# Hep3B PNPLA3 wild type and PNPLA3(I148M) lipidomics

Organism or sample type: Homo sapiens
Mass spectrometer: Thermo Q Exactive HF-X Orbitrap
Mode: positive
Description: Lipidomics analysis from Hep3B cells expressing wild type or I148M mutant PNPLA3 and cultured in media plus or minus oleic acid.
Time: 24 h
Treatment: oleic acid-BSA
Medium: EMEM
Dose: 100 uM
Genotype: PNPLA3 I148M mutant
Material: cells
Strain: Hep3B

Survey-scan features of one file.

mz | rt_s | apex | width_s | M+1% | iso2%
730.537 | 803 | 5.1e5 | 20 | - | -
1106.756 | 804 | 3.2e6 | 7 | 55 | 22
746.626 | 804 | 2.9e6 | 16 | - | -
729.659 | 804 | 1.1e6 | 17 | 48 | -
1349.058 | 804 | 9.6e5 | 8 | - | -
741.543 | 804 | 6.5e5 | 5 | - | -
1123.782 | 804 | 6.0e5 | 6 | - | -
742.542 | 804 | 5.3e5 | 7 | - | -
1331.817 | 804 | 5.1e5 | 5 | 73 | -
806.568 | 805 | 3.0e6 | 8 | 44 | -
1309.835 | 805 | 1.5e6 | 5 | 49 | -
799.600 | 805 | 1.1e6 | 33 | - | -
563.464 | 806 | 1.4e6 | 5 | 28 | -
1129.955 | 806 | 1.2e6 | 5 | 71 | 46
579.438 | 806 | 5.1e5 | 5 | - | -
745.622 | 807 | 6.1e6 | 16 | - | -
1375.074 | 807 | 1.1e6 | 10 | 108 | 49
1350.061 | 807 | 8.3e5 | 12 | - | -
1326.862 | 807 | 5.6e5 | 6 | 98 | -
779.573 | 808 | 9.7e5 | 12 | - | -
747.628 | 808 | 7.7e5 | 22 | - | -
584.525 | 809 | 5.5e6 | 7 | 41 | 10
1155.971 | 809 | 3.9e6 | 6 | 77 | 33
605.454 | 809 | 3.7e6 | 6 | 34 | 13
549.488 | 809 | 2.0e6 | 6 | 39 | -
285.242 | 809 | 1.8e6 | 6 | 25 | -
1205.987 | 809 | 9.4e5 | 7 | 72 | -
708.609 | 809 | 6.5e5 | 17 | - | -
700.606 | 809 | 5.8e5 | 18 | - | -
848.617 | 809 | 5.6e5 | 12 | - | -
419.315 | 809 | 5.2e5 | 25 | - | -
1102.723 | 809 | 9.4e5 | 8 | 62 | -
846.599 | 809 | 6.7e5 | 7 | - | -
1080.740 | 810 | 4.2e6 | 8 | 72 | 25
1232.002 | 810 | 2.0e6 | 7 | 86 | 46
706.538 | 810 | 1.6e6 | 11 | 48 | -
850.631 | 810 | 9.5e5 | 28 | - | -
688.550 | 810 | 8.1e5 | 5 | 47 | -
1097.767 | 810 | 7.5e5 | 6 | 70 | -
1425.089 | 810 | 6.7e5 | 14 | - | -
639.496 | 811 | 6.0e6 | 10 | 42 | 12
634.540 | 811 | 5.8e6 | 8 | 38 | 12
655.469 | 811 | 2.2e6 | 9 | 45 | 17
888.646 | 811 | 6.5e5 | 21 | - | -
820.584 | 812 | 7.1e6 | 6 | 49 | -
313.273 | 812 | 1.7e6 | 17 | - | -
1535.179 | 812 | 6.9e5 | 13 | - | -
1561.198 | 812 | 6.6e5 | 22 | - | -
1282.019 | 812 | 6.3e5 | 5 | 97 | -
717.613 | 812 | 6.0e5 | 59 | - | -
703.654 | 812 | 5.9e5 | 60 | - | -
862.631 | 813 | 3.7e6 | 15 | 57 | -
780.551 | 813 | 1.6e6 | 12 | 51 | -
676.527 | 813 | 1.4e6 | 7 | - | -
617.550 | 813 | 1.3e6 | 11 | 48 | -
740.557 | 813 | 8.1e5 | 18 | - | -
1451.104 | 813 | 7.1e5 | 9 | 75 | -
287.237 | 813 | 6.8e5 | 6 | - | -
338.341 | 813 | 6.4e5 | 20 | - | -
818.567 | 813 | 6.0e5 | 14 | 71 | -
723.510 | 813 | 5.6e5 | 65 | - | -
643.529 | 814 | 4.1e6 | 9 | 44 | 11
774.667 | 814 | 1.4e6 | 16 | - | -
1519.151 | 814 | 8.6e5 | 11 | - | -
1439.103 | 814 | 7.0e5 | 9 | - | -
655.565 | 814 | 6.7e5 | 9 | - | -
1533.164 | 814 | 5.8e5 | 12 | 111 | -
546.522 | 814 | 5.2e5 | 9 | - | -
524.540 | 815 | 5.0e6 | 7 | 37 | -
1258.018 | 815 | 2.5e6 | 8 | 97 | 45
1308.034 | 815 | 1.4e6 | 6 | 105 | 38
361.273 | 815 | 1.4e6 | 8 | 33 | -
1440.106 | 815 | 1.0e6 | 8 | 41 | -
214.475 | 815 | 8.8e5 | 19 | - | -
625.519 | 815 | 7.1e5 | 10 | 43 | -
719.577 | 816 | 6.1e6 | 18 | - | -
798.594 | 816 | 3.9e6 | 28 | - | -
1506.145 | 816 | 1.0e6 | 10 | 83 | -
778.613 | 816 | 9.8e5 | 19 | - | -
1528.129 | 816 | 9.5e5 | 8 | 104 | -
653.550 | 816 | 7.4e5 | 5 | - | -
1568.157 | 816 | 7.2e5 | 6 | - | -
1564.127 | 816 | 7.2e5 | 5 | 97 | -
629.550 | 817 | 7.6e6 | 7 | 42 | 11
591.534 | 817 | 5.1e6 | 9 | 44 | 12
1540.133 | 817 | 2.2e6 | 6 | 98 | 54
1544.164 | 817 | 2.1e6 | 10 | 100 | -
774.517 | 817 | 1.5e6 | 17 | - | -
1389.089 | 817 | 1.3e6 | 15 | - | -
680.480 | 817 | 1.3e6 | 77 | - | -
1518.146 | 817 | 9.2e5 | 11 | - | -
1570.174 | 817 | 8.5e5 | 10 | 84 | -
1465.110 | 817 | 7.5e5 | 6 | 71 | -
1154.753 | 817 | 6.8e5 | 6 | - | -
851.635 | 817 | 6.5e5 | 31 | - | -
1492.130 | 817 | 5.5e5 | 8 | - | -
792.551 | 818 | 5.7e6 | 9 | 49 | -
1132.772 | 818 | 3.2e6 | 8 | 79 | 31
1502.116 | 818 | 2.0e6 | 6 | 93 | 55
796.618 | 818 | 1.4e6 | 29 | - | -
1556.163 | 818 | 1.2e6 | 10 | 88 | 51
754.535 | 818 | 2.5e6 | 11 | 54 | -
797.653 | 818 | 2.4e6 | 18 | 62 | -
1149.798 | 818 | 1.1e6 | 6 | - | -
1363.074 | 818 | 9.5e5 | 9 | 91 | -
764.355 | 818 | 7.9e5 | 9 | - | -
818.640 | 818 | 6.8e5 | 22 | - | -
1582.175 | 818 | 6.6e5 | 14 | 81 | -
769.328 | 818 | 5.9e5 | 13 | - | -
770.603 | 819 | 3.4e6 | 20 | - | -
803.626 | 819 | 2.1e6 | 17 | - | -
860.614 | 819 | 1.7e6 | 21 | 52 | -
812.560 | 819 | 1.3e6 | 10 | - | -
780.941 | 819 | 1.2e6 | 12 | - | -
768.336 | 819 | 1.1e6 | 11 | - | -
766.572 | 819 | 9.3e5 | 16 | - | -
1155.969 | 819 | 9.2e5 | 3 | 86 | -
781.956 | 819 | 6.3e5 | 11 | - | -
814.531 | 819 | 6.2e5 | 8 | - | -
538.539 | 819 | 5.7e5 | 29 | - | -
691.527 | 820 | 7.2e6 | 8 | 53 | 15
669.545 | 820 | 2.4e6 | 8 | 48 | -
585.529 | 820 | 1.5e6 | 8 | - | -
387.289 | 820 | 9.6e5 | 8 | - | -
571.461 | 820 | 7.2e5 | 75 | - | -
1401.089 | 820 | 7.2e5 | 24 | 98 | -
728.559 | 821 | 5.9e6 | 10 | 57 | 17
1181.986 | 821 | 3.4e6 | 8 | 84 | 38
707.500 | 821 | 2.7e6 | 8 | 53 | 20
658.510 | 821 | 1.6e6 | 48 | - | -
1390.093 | 821 | 1.3e6 | 14 | 60 | -
1284.034 | 821 | 1.1e6 | 7 | 104 | -
629.503 | 822 | 5.2e5 | 58 | - | -
771.607 | 823 | 1.4e6 | 11 | - | -
584.473 | 823 | 1.3e6 | 48 | - | -
593.514 | 823 | 1.2e6 | 6 | 29 | -
677.467 | 823 | 6.1e5 | 12 | - | -
384.326 | 823 | 6.0e5 | 43 | - | -
575.503 | 824 | 7.5e6 | 6 | 38 | -
311.258 | 824 | 6.8e6 | 7 | 25 | -
1203.047 | 824 | 1.9e6 | 5 | 74 | 37
712.587 | 824 | 1.4e6 | 6 | 59 | -
1223.976 | 824 | 1.3e6 | 6 | 81 | 39
664.457 | 824 | 1.2e6 | 66 | - | -
1323.852 | 824 | 5.8e5 | 6 | - | -
876.802 | 824 | 5.4e5 | 5 | - | -
717.544 | 825 | 7.9e5 | 10 | - | -
844.580 | 825 | 7.3e5 | 7 | - | -
771.639 | 826 | 9.9e5 | 17 | - | -
672.525 | 826 | 9.3e5 | 35 | - | -
774.552 | 826 | 8.6e5 | 5 | - | -
767.574 | 826 | 5.3e5 | 15 | - | -
394.353 | 826 | 5.1e5 | 57 | - | -
665.598 | 827 | 2.2e6 | 62 | - | -
667.613 | 827 | 1.9e6 | 61 | - | -
774.535 | 827 | 1.8e6 | 14 | - | -
687.631 | 827 | 1.3e6 | 41 | - | -
1006.861 | 827 | 1.0e6 | 28 | 38 | -
659.513 | 827 | 6.6e5 | 12 | - | -
452.394 | 827 | 5.7e5 | 65 | - | -
794.605 | 828 | 7.7e6 | 19 | 55 | -
886.628 | 828 | 9.1e5 | 11 | 65 | -
641.549 | 828 | 7.9e5 | 7 | - | -
760.668 | 828 | 5.8e5 | 20 | - | -
1106.756 | 830 | 3.0e6 | 7 | 69 | 23
550.556 | 830 | 2.4e6 | 7 | 43 | -
970.719 | 830 | 8.3e5 | 7 | - | -
804.549 | 830 | 7.1e5 | 5 | - | -
1128.738 | 830 | 5.8e5 | 6 | 81 | -
588.532 | 831 | 7.5e6 | 7 | 40 | 10
610.586 | 831 | 1.8e6 | 6 | 41 | -
1181.039 | 831 | 1.6e6 | 7 | 77 | 33
313.274 | 831 | 9.7e5 | 9 | - | -
604.506 | 831 | 9.3e5 | 6 | 38 | -
847.690 | 831 | 5.7e5 | 13 | - | -
825.618 | 832 | 1.7e6 | 19 | - | -
719.650 | 832 | 7.2e5 | 33 | - | -
574.555 | 832 | 5.2e5 | 5 | - | -
778.575 | 833 | 2.5e6 | 9 | 55 | -
1207.055 | 833 | 1.7e6 | 5 | 84 | 28
668.617 | 833 | 1.0e6 | 65 | - | -
313.321 | 833 | 9.7e5 | 36 | - | -
438.379 | 833 | 7.7e5 | 57 | - | -
1234.018 | 834 | 2.0e6 | 7 | 91 | 43
820.621 | 835 | 3.7e6 | 29 | 62 | -
683.608 | 835 | 1.9e6 | 65 | 56 | -
722.596 | 835 | 1.0e6 | 26 | - | -
827.633 | 835 | 1.0e6 | 28 | - | -
663.567 | 835 | 7.4e5 | 7 | 33 | -
290.269 | 835 | 6.2e5 | 27 | - | -
1260.034 | 835 | 4.2e6 | 6 | 90 | 40
339.289 | 835 | 3.9e6 | 7 | 24 | -
337.273 | 835 | 3.8e6 | 7 | 22 | 6
601.519 | 835 | 3.4e6 | 6 | 47 | -
665.655 | 835 | 1.9e6 | 69 | - | -
619.530 | 835 | 1.8e6 | 6 | 39 | -
686.627 | 838 | 4.1e6 | 71 | - | -
274.274 | 838 | 2.2e6 | 59 | - | -
1011.906 | 838 | 1.1e6 | 17 | 69 | 24
708.609 | 838 | 8.9e5 | 26 | 25 | -
